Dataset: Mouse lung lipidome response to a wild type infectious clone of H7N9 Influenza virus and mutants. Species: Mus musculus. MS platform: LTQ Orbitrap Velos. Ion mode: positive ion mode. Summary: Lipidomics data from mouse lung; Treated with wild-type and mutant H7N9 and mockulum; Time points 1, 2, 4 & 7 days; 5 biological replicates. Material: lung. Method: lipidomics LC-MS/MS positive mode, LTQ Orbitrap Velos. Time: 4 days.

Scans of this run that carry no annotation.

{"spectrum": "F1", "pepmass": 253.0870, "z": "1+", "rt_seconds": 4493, "peakList": [[236.286, 2], [235.174, 52], [225.181, 3], [217.145, 13], [211.013, 100], [207.187, 6], [197.162, 2], [195.012, 16], [193.059, 14], [179.166, 3], [177.144, 3], [175.137, 3], [169.038, 9], [153.084, 2], [151.195, 3], [123.151, 4]]}

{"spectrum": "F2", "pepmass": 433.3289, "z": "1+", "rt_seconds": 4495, "peakList": [[416.293, 5], [415.384, 15], [414.375, 3], [397.342, 2], [375.230, 2], [373.418, 3], [323.878, 2], [322.930, 24], [321.837, 4], [320.925, 32], [319.038, 5], [307.190, 23], [293.260, 30], [289.098, 93], [275.124, 100], [210.899, 3], [208.970, 3], [148.996, 18], [141.078, 66], [127.089, 62], [99.122, 16], [85.108, 32]]}

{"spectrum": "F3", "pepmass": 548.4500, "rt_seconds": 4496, "peakList": [[531.525, 55], [530.460, 100], [529.586, 10], [513.389, 13], [512.447, 10], [506.603, 5], [504.356, 5], [503.447, 19], [493.298, 9], [491.475, 6], [490.493, 20], [488.478, 15], [485.360, 11], [484.256, 5], [475.466, 24], [474.396, 8], [467.356, 5], [460.372, 6], [449.411, 39], [448.450, 28], [447.485, 5], [431.310, 14], [418.341, 14], [307.189, 5], [306.243, 15], [305.060, 11], [237.188, 6], [123.059, 6]]}

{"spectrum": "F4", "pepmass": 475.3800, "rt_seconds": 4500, "peakList": [[458.288, 11], [457.382, 55], [439.477, 4], [430.293, 4], [429.423, 6], [419.197, 100], [417.414, 7], [415.367, 6], [412.368, 4], [401.194, 4], [387.334, 3], [363.236, 10], [335.315, 8], [321.259, 8], [317.139, 12], [307.229, 16], [303.136, 17], [289.123, 20], [238.989, 8], [238.015, 12], [237.031, 11], [169.008, 9], [155.020, 10], [148.917, 10], [141.095, 14], [113.112, 7], [99.121, 9], [85.087, 6]]}

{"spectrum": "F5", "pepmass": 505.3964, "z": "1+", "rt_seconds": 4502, "peakList": [[497.048, 12], [489.702, 5], [488.509, 14], [487.455, 100], [486.444, 7], [469.459, 7], [460.393, 12], [459.502, 12], [451.479, 4], [449.468, 6], [447.512, 7], [446.679, 6], [445.475, 12], [443.262, 6], [417.419, 5], [408.203, 4], [407.410, 4], [406.341, 7], [391.288, 5], [375.411, 4], [337.283, 4], [322.231, 4], [319.335, 4], [291.271, 4], [283.165, 4], [281.126, 4], [235.279, 5], [139.118, 4]]}

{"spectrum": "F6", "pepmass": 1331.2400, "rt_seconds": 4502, "peakList": [[1314.284, 100], [1312.667, 8], [1271.239, 4], [1232.445, 5], [1189.852, 3], [1158.134, 5], [1028.029, 4], [1021.982, 4], [957.929, 3], [917.746, 3], [817.882, 4], [755.802, 3], [681.755, 4], [669.856, 3], [639.673, 3], [627.560, 4], [619.634, 4], [613.583, 5], [571.549, 3], [557.609, 4], [545.541, 6], [531.536, 3], [483.454, 3], [477.410, 4], [463.485, 4], [409.448, 4], [355.376, 3], [341.395, 5]]}

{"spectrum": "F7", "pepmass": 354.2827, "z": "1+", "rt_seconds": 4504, "peakList": [[337.274, 29], [175.100, 69], [103.089, 100]]}

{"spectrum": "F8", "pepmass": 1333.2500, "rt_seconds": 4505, "peakList": [[1316.312, 100], [1315.432, 14], [1314.651, 9], [1297.657, 3], [1275.341, 3], [1274.206, 2], [1273.439, 3], [1234.387, 3], [1220.241, 3], [1160.290, 2], [1092.121, 3], [1078.155, 3], [1029.953, 2], [1023.966, 3], [956.108, 2], [955.060, 3], [887.931, 3], [886.878, 2], [818.913, 3], [756.717, 3], [620.655, 2], [614.685, 3], [598.736, 2], [530.462, 2], [464.527, 3], [416.441, 3], [409.419, 2], [341.318, 3]]}

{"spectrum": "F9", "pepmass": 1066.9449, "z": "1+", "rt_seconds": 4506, "peakList": [[1050.990, 11], [1050.076, 100], [1049.274, 66], [1048.311, 20], [1036.207, 4], [1035.256, 4], [1031.146, 3], [1022.115, 5], [1021.297, 6], [1007.203, 7], [989.257, 3], [978.924, 4], [956.273, 3], [955.071, 3], [932.814, 4], [899.864, 4], [886.292, 3], [794.639, 5], [793.769, 41], [786.943, 3], [785.503, 4], [657.776, 4], [643.712, 4], [603.753, 13], [537.524, 18], [405.359, 5], [347.241, 4], [251.194, 5]]}

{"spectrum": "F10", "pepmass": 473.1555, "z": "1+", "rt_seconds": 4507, "peakList": [[417.217, 6], [361.153, 4], [237.081, 37], [195.035, 100], [134.978, 3], [116.967, 20], [103.075, 6], [100.111, 2]]}

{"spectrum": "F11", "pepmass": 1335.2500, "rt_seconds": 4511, "peakList": [[1318.471, 100], [1317.621, 64], [1316.685, 25], [1307.572, 13], [1291.179, 8], [1275.516, 14], [1274.350, 5], [1261.508, 6], [1258.400, 5], [1250.070, 8], [1223.521, 8], [1162.543, 7], [1155.303, 7], [1144.674, 8], [1134.886, 5], [1125.196, 5], [1086.391, 10], [1078.236, 6], [1041.108, 6], [832.891, 6], [751.582, 7], [667.752, 5], [573.621, 6], [572.683, 6], [547.568, 6], [531.596, 6], [524.226, 6], [480.428, 6]]}

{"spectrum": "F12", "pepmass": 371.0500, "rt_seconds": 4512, "peakList": [[355.102, 38], [354.216, 5], [353.187, 36], [352.379, 11], [335.262, 4], [328.951, 100], [325.238, 4], [311.041, 13], [310.349, 3], [309.327, 4], [294.968, 11], [286.907, 3], [268.984, 4], [259.149, 51], [258.324, 3], [244.197, 3], [243.267, 2], [241.092, 18], [237.146, 3], [204.166, 3], [203.154, 4], [194.939, 24], [160.994, 4], [147.046, 11], [129.029, 13], [106.104, 4], [101.117, 3], [100.103, 4]]}

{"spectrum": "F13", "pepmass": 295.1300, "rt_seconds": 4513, "peakList": [[278.204, 6], [277.171, 100], [267.230, 5], [259.170, 17], [253.214, 5], [251.152, 3], [249.266, 7], [239.077, 3], [237.050, 50], [235.033, 13], [231.181, 3], [221.114, 4], [209.078, 3], [207.029, 5], [195.131, 4], [193.179, 4], [181.159, 3], [179.143, 5], [177.116, 3], [169.105, 3], [167.170, 4], [165.129, 3], [159.157, 5], [151.004, 4], [149.093, 7], [137.133, 7], [135.106, 3], [123.043, 8]]}

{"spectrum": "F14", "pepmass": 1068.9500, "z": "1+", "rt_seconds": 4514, "peakList": [[1053.338, 8], [1052.135, 48], [1051.325, 100], [1050.487, 32], [1040.052, 8], [1038.874, 6], [1037.326, 8], [1033.803, 15], [1027.026, 7], [1024.103, 6], [1023.408, 5], [1015.874, 5], [1012.719, 6], [1011.529, 8], [1009.090, 14], [1008.379, 7], [999.049, 7], [994.873, 9], [994.041, 9], [978.238, 5], [973.849, 5], [970.030, 5], [954.961, 5], [844.577, 6], [837.825, 5], [795.849, 7], [539.605, 5], [534.715, 5]]}

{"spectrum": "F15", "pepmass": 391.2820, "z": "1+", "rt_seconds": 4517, "peakList": [[373.284, 10], [279.092, 100], [261.102, 20], [233.081, 2], [166.944, 22], [148.915, 91], [113.056, 34]]}

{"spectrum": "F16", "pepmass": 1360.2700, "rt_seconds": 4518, "peakList": [[1343.589, 4], [1342.623, 100], [1328.477, 4], [1324.449, 6], [1318.472, 8], [1316.555, 12], [1315.556, 7], [1307.006, 6], [1303.890, 8], [1298.351, 11], [1284.556, 5], [1276.604, 8], [1272.550, 6], [1246.118, 8], [1214.300, 11], [1204.232, 7], [1202.205, 22], [1179.247, 15], [1164.069, 22], [1149.855, 5], [1078.195, 7], [898.123, 8], [881.475, 7], [854.200, 10], [784.015, 10], [737.678, 5], [642.311, 5], [502.931, 5]]}

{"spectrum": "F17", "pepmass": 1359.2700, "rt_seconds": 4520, "peakList": [[1357.481, 12], [1342.469, 16], [1341.466, 100], [1325.579, 18], [1320.451, 21], [1301.667, 18], [1298.648, 17], [1297.460, 16], [1290.211, 12], [1287.601, 29], [1285.346, 15], [1284.740, 24], [1254.271, 9], [1213.882, 14], [1187.787, 34], [1047.083, 10], [915.797, 6], [841.033, 14], [622.905, 12], [621.645, 28], [472.942, 18], [433.029, 14], [382.207, 27]]}

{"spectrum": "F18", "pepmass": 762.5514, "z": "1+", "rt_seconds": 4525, "peakList": [[607.388, 6], [551.325, 11], [495.263, 8], [185.076, 3], [184.072, 100], [124.999, 3], [100.112, 71]]}

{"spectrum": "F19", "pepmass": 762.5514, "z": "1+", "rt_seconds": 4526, "peakList": [[745.840, 8], [744.878, 14], [743.823, 4], [726.660, 3], [664.562, 5], [663.512, 100], [607.457, 8], [577.617, 3], [184.019, 30]]}

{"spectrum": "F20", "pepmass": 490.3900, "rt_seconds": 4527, "peakList": [[481.954, 9], [474.171, 8], [473.309, 52], [472.339, 90], [471.461, 9], [455.226, 19], [454.320, 12], [445.328, 56], [434.320, 5], [433.377, 5], [432.402, 16], [430.325, 11], [427.237, 13], [416.305, 7], [409.258, 6], [402.297, 9], [391.238, 100], [385.351, 6], [373.286, 7], [338.287, 5], [332.234, 8], [307.231, 8], [290.169, 6], [289.147, 8], [183.110, 7], [169.072, 6], [141.116, 7], [123.096, 5]]}

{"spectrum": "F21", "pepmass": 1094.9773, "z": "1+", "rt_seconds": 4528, "peakList": [[1078.807, 7], [1078.006, 38], [1077.287, 100], [1076.374, 36], [1063.214, 8], [1053.183, 4], [1052.337, 4], [1051.240, 6], [1050.202, 5], [1049.232, 4], [1035.175, 23], [1020.954, 5], [1007.291, 7], [964.772, 5], [940.196, 7], [927.745, 6], [912.000, 7], [873.717, 4], [841.937, 8], [821.826, 7], [812.021, 6], [808.766, 4], [794.430, 5], [793.812, 10], [771.630, 4], [694.909, 5], [489.170, 6], [459.388, 5]]}

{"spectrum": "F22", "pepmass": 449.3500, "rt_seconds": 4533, "peakList": [[433.143, 4], [432.296, 12], [431.403, 78], [430.732, 12], [413.436, 5], [407.308, 5], [404.336, 5], [403.363, 7], [393.202, 4], [391.381, 10], [389.269, 14], [375.235, 3], [361.382, 5], [349.306, 3], [309.165, 38], [308.164, 27], [307.235, 8], [291.134, 97], [290.175, 100], [289.149, 42], [151.025, 3], [150.024, 5], [149.003, 8], [143.142, 16], [142.095, 65], [141.081, 75], [100.120, 11], [99.110, 20]]}

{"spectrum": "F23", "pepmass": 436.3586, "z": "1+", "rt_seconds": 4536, "peakList": [[419.365, 7], [418.383, 22], [417.428, 6], [401.414, 4], [391.338, 100], [390.702, 7], [378.400, 2], [376.443, 3], [337.276, 3], [324.983, 3], [324.013, 2], [322.942, 4], [100.102, 69]]}

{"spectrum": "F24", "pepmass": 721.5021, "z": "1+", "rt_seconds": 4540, "peakList": [[704.520, 18], [703.465, 100], [686.696, 5], [685.404, 5], [676.853, 8], [675.747, 6], [665.585, 6], [664.592, 7], [663.347, 13], [661.540, 43], [647.696, 7], [645.334, 11], [643.580, 5], [633.438, 11], [623.633, 6], [605.360, 8], [595.521, 6], [593.406, 7], [591.429, 7], [578.686, 6], [573.521, 6], [548.685, 5], [535.619, 5], [455.332, 5], [353.268, 6], [255.076, 4], [185.093, 5], [184.040, 26]]}

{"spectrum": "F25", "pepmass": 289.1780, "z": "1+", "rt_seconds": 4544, "peakList": [[272.183, 23], [271.201, 100], [261.176, 3], [254.238, 4], [247.143, 14], [246.155, 3], [244.183, 4], [243.280, 14], [233.137, 7], [232.127, 4], [230.126, 14], [229.046, 50], [227.233, 17], [225.279, 5], [219.121, 6], [215.181, 4], [213.190, 5], [205.262, 11], [201.213, 4], [189.174, 7], [179.152, 3], [178.095, 3], [165.047, 5], [159.112, 4], [147.122, 3], [123.084, 5], [107.142, 26], [97.090, 3]]}

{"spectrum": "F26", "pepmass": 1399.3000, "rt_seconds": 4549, "peakList": [[1394.900, 11], [1383.411, 34], [1382.264, 100], [1371.426, 18], [1369.905, 14], [1369.112, 20], [1357.684, 10], [1348.801, 20], [1339.245, 21], [1300.586, 13], [1190.085, 11], [1172.261, 11], [1167.502, 14], [1147.058, 57], [1146.001, 40], [1138.048, 13], [1134.331, 12], [1090.093, 16], [1053.935, 17], [1028.909, 12], [829.864, 12], [796.620, 15], [699.683, 9], [525.532, 26], [521.516, 10], [506.706, 10], [477.514, 14], [297.047, 15]]}

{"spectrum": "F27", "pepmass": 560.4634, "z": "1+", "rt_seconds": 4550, "peakList": [[551.586, 6], [543.453, 47], [542.477, 99], [541.818, 9], [525.374, 11], [524.304, 10], [518.537, 5], [515.390, 8], [514.604, 7], [509.396, 7], [502.472, 18], [501.371, 5], [500.492, 11], [497.427, 7], [484.297, 9], [472.450, 6], [466.335, 11], [462.025, 6], [461.361, 100], [449.321, 5], [447.391, 7], [443.334, 6], [428.254, 6], [425.267, 7], [409.302, 5], [385.338, 5], [309.371, 5], [233.237, 6]]}

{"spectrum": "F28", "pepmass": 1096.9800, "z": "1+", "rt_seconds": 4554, "peakList": [[1095.129, 5], [1080.162, 53], [1079.245, 100], [1078.487, 36], [1062.176, 13], [1060.960, 8], [1055.264, 9], [1038.965, 9], [1037.253, 5], [1036.262, 6], [1035.148, 6], [1027.281, 5], [1023.359, 5], [1022.260, 5], [1016.224, 6], [995.138, 8], [978.039, 6], [949.561, 5], [939.835, 9], [836.723, 5], [823.788, 11], [797.190, 6], [684.979, 5], [670.869, 7], [649.302, 5], [604.562, 5], [539.652, 5], [537.380, 5]]}

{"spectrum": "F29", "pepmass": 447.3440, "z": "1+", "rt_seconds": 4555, "peakList": [[307.120, 29], [289.065, 100], [148.967, 5], [141.069, 64], [99.112, 14]]}

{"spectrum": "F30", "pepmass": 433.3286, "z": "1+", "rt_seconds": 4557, "peakList": [[416.300, 5], [415.418, 22], [414.488, 4], [387.468, 2], [375.413, 2], [373.302, 2], [345.235, 2], [322.978, 32], [321.879, 4], [320.986, 34], [319.058, 6], [307.227, 26], [293.132, 30], [289.122, 100], [275.179, 89], [211.020, 4], [208.949, 3], [167.024, 2], [149.005, 21], [141.120, 69], [127.102, 61], [99.098, 13]]}

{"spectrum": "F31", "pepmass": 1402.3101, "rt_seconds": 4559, "peakList": [[1385.478, 72], [1384.392, 100], [1374.504, 33], [1370.534, 15], [1366.765, 59], [1360.912, 21], [1358.479, 24], [1356.893, 35], [1344.325, 10], [1342.304, 30], [1311.837, 49], [1302.355, 13], [1290.531, 11], [1275.579, 13], [1172.248, 26], [1163.236, 12], [1107.399, 20], [1018.217, 10], [969.909, 16], [956.858, 16], [949.992, 14], [906.965, 17], [851.243, 10], [806.085, 51], [755.803, 36], [697.606, 14], [656.440, 20], [378.249, 12]]}

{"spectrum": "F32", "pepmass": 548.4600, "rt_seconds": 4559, "peakList": [[530.482, 3], [305.139, 4], [177.162, 2], [148.124, 2], [121.004, 2], [111.080, 2], [109.100, 3], [101.115, 9], [100.112, 100], [97.065, 4], [95.085, 3]]}

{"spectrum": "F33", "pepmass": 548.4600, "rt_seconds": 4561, "peakList": [[540.179, 5], [532.096, 6], [531.370, 36], [530.421, 100], [513.569, 5], [512.682, 8], [503.515, 8], [502.196, 7], [493.409, 8], [492.355, 4], [491.437, 4], [490.418, 8], [488.249, 13], [485.262, 9], [478.555, 4], [475.429, 13], [474.512, 7], [472.477, 4], [471.387, 4], [460.517, 4], [449.346, 38], [448.503, 9], [447.741, 6], [418.350, 8], [417.692, 9], [413.009, 4], [306.205, 8], [305.134, 7]]}

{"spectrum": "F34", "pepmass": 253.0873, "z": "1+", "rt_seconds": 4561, "peakList": [[235.163, 2], [235.145, 3], [235.126, 2], [217.157, 4], [211.153, 3], [211.030, 16], [195.100, 4], [195.035, 6], [193.158, 2], [177.127, 3], [168.983, 100], [150.973, 6], [149.132, 3], [137.096, 3], [132.962, 24], [126.936, 16], [125.095, 2], [123.116, 4], [123.080, 4], [121.101, 3], [116.968, 11], [109.101, 4], [108.926, 93], [100.112, 9], [95.085, 4], [90.916, 3]]}

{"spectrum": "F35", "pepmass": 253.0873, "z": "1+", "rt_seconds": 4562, "peakList": [[235.156, 52], [217.146, 12], [211.008, 100], [207.179, 5], [197.128, 4], [195.013, 11], [192.984, 13], [179.111, 4], [177.118, 2], [168.956, 6], [151.079, 2], [123.095, 3]]}

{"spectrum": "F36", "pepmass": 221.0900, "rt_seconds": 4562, "peakList": [[221.087, 100], [179.040, 9], [161.030, 28], [160.926, 1], [136.994, 1], [132.999, 2], [118.983, 34], [116.967, 2], [104.968, 3], [102.952, 1], [90.952, 1]]}

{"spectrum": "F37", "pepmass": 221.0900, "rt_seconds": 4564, "peakList": [[204.180, 13], [203.156, 100], [193.181, 10], [185.150, 3], [179.093, 13], [177.118, 7], [175.178, 17], [165.186, 13], [163.157, 17], [162.150, 3], [161.020, 21], [158.993, 2], [149.072, 4], [139.068, 9], [137.145, 5], [130.997, 2], [125.059, 5], [123.160, 8], [119.025, 4], [109.087, 4], [97.126, 2]]}

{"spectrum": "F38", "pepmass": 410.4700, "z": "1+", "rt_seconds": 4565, "peakList": [[393.244, 56], [392.276, 100], [375.214, 10], [374.359, 11], [369.123, 10], [365.225, 9], [354.310, 4], [353.193, 4], [352.320, 9], [351.304, 6], [350.264, 23], [347.124, 6], [337.236, 4], [336.313, 6], [332.332, 5], [322.310, 4], [311.265, 11], [310.379, 5], [294.162, 5], [292.192, 4], [289.144, 4], [278.116, 4], [222.060, 5], [216.940, 26], [164.048, 6], [141.088, 4], [122.846, 6], [101.119, 4]]}

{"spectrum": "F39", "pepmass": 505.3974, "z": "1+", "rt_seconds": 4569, "peakList": [[497.520, 7], [496.879, 17], [488.409, 27], [487.517, 100], [486.850, 10], [477.419, 6], [463.520, 5], [461.540, 5], [460.387, 25], [459.499, 5], [457.473, 4], [452.391, 6], [450.881, 4], [447.367, 12], [445.396, 9], [443.433, 4], [431.412, 6], [429.355, 4], [417.420, 12], [405.309, 6], [399.397, 5], [393.332, 6], [361.428, 5], [283.130, 5], [281.113, 5], [235.233, 4], [177.223, 4], [151.146, 5]]}

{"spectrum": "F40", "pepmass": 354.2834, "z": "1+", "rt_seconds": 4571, "peakList": [[337.243, 30], [336.411, 7], [175.070, 68], [103.075, 100]]}

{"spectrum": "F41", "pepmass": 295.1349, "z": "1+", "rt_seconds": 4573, "peakList": [[278.128, 9], [277.196, 100], [267.197, 8], [263.198, 4], [259.161, 17], [253.119, 8], [249.123, 8], [239.157, 4], [238.074, 4], [237.063, 58], [236.107, 3], [234.960, 14], [221.097, 7], [219.245, 4], [207.118, 8], [197.175, 4], [193.109, 3], [179.084, 4], [177.090, 6], [156.992, 3], [153.102, 3], [149.176, 8], [137.028, 7], [135.162, 3], [123.023, 10], [109.139, 3], [99.076, 3], [95.093, 3]]}

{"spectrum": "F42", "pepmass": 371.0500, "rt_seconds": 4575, "peakList": [[371.053, 6], [353.042, 5], [329.006, 12], [310.995, 10], [268.949, 8], [195.035, 100], [192.896, 2], [159.014, 3], [118.983, 2], [116.968, 15]]}

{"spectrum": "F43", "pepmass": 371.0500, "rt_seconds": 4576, "peakList": [[355.123, 49], [354.339, 8], [353.204, 40], [352.330, 12], [335.250, 3], [329.940, 4], [329.064, 100], [326.280, 3], [325.360, 5], [313.175, 4], [312.161, 3], [311.118, 13], [294.988, 13], [287.165, 4], [283.098, 3], [271.264, 3], [260.130, 3], [259.177, 62], [255.242, 4], [253.082, 5], [241.173, 17], [237.145, 3], [195.071, 25], [161.053, 3], [147.034, 19], [128.984, 20], [111.044, 4], [106.136, 5]]}

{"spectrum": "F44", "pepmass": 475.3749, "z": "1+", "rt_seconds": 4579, "peakList": [[458.377, 12], [457.454, 60], [440.380, 3], [439.432, 8], [433.459, 4], [430.406, 4], [419.273, 100], [417.264, 11], [415.317, 5], [401.341, 4], [387.308, 6], [363.148, 16], [335.342, 7], [321.296, 8], [317.164, 15], [307.249, 14], [303.168, 14], [289.154, 18], [239.076, 10], [238.055, 11], [237.137, 13], [169.108, 8], [167.053, 4], [155.125, 10], [148.986, 5], [141.100, 19], [113.145, 7], [99.058, 11]]}

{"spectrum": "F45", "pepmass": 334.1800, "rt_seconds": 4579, "peakList": [[316.293, 37], [316.225, 94], [316.188, 97], [274.178, 64], [246.219, 34], [164.105, 32], [157.085, 44], [137.131, 35], [131.070, 55], [123.080, 54], [115.074, 54], [113.059, 69], [101.059, 47], [99.043, 66], [97.064, 100]]}

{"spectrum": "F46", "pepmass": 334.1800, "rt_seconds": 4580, "peakList": [[317.189, 100], [316.254, 84], [299.149, 18], [298.288, 12], [292.200, 16], [289.216, 13], [288.211, 7], [274.219, 12], [260.241, 10], [215.170, 7], [204.171, 10], [187.174, 10], [179.148, 8], [171.139, 48], [169.111, 25], [167.004, 25], [156.925, 10], [155.108, 12], [149.065, 26], [141.106, 11], [123.097, 16], [115.134, 23], [113.077, 32], [109.058, 29], [101.024, 29], [100.138, 8], [99.120, 21], [97.105, 36]]}

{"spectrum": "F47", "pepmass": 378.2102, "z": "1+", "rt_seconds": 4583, "peakList": [[361.191, 63], [360.259, 100], [359.407, 31], [343.217, 10], [341.208, 7], [336.212, 12], [333.271, 15], [320.228, 11], [319.217, 10], [318.227, 21], [315.249, 12], [304.282, 8], [301.145, 7], [300.336, 6], [261.314, 8], [248.088, 18], [222.107, 9], [156.989, 8], [141.055, 11], [137.144, 7], [125.029, 6], [123.076, 30], [115.067, 15], [113.026, 20], [111.151, 7], [101.104, 8], [99.115, 16], [97.084, 14]]}

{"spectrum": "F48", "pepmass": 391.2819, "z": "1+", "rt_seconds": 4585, "peakList": [[373.304, 12], [331.244, 2], [279.165, 100], [261.008, 25], [166.980, 20], [148.961, 93], [113.078, 28]]}

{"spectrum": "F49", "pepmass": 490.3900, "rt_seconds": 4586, "peakList": [[473.262, 35], [472.361, 89], [471.410, 8], [455.211, 11], [454.406, 5], [445.366, 41], [444.761, 6], [437.342, 4], [434.339, 5], [432.256, 8], [431.376, 5], [430.440, 15], [427.311, 12], [416.289, 4], [402.277, 4], [395.179, 4], [392.095, 6], [391.202, 100], [332.239, 4], [322.283, 4], [308.174, 4], [307.355, 5], [290.095, 5], [227.179, 4], [195.078, 4], [185.059, 4], [169.073, 6], [141.055, 4]]}

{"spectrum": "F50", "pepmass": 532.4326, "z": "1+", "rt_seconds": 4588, "peakList": [[515.352, 100], [514.331, 60], [497.390, 10], [496.415, 9], [490.468, 3], [488.378, 3], [487.368, 9], [474.346, 15], [473.430, 3], [472.448, 5], [471.755, 5], [469.339, 5], [458.305, 3], [456.343, 3], [453.360, 3], [445.385, 3], [444.438, 3], [433.257, 51], [419.348, 3], [406.426, 3], [403.381, 4], [402.328, 3], [397.195, 4], [346.291, 5], [297.261, 3], [142.122, 4], [123.091, 3], [113.137, 3]]}

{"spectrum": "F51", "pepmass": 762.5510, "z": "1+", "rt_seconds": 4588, "peakList": [[663.451, 2], [607.388, 9], [551.325, 11], [495.263, 7], [185.076, 3], [184.072, 100], [124.999, 2], [100.112, 76]]}
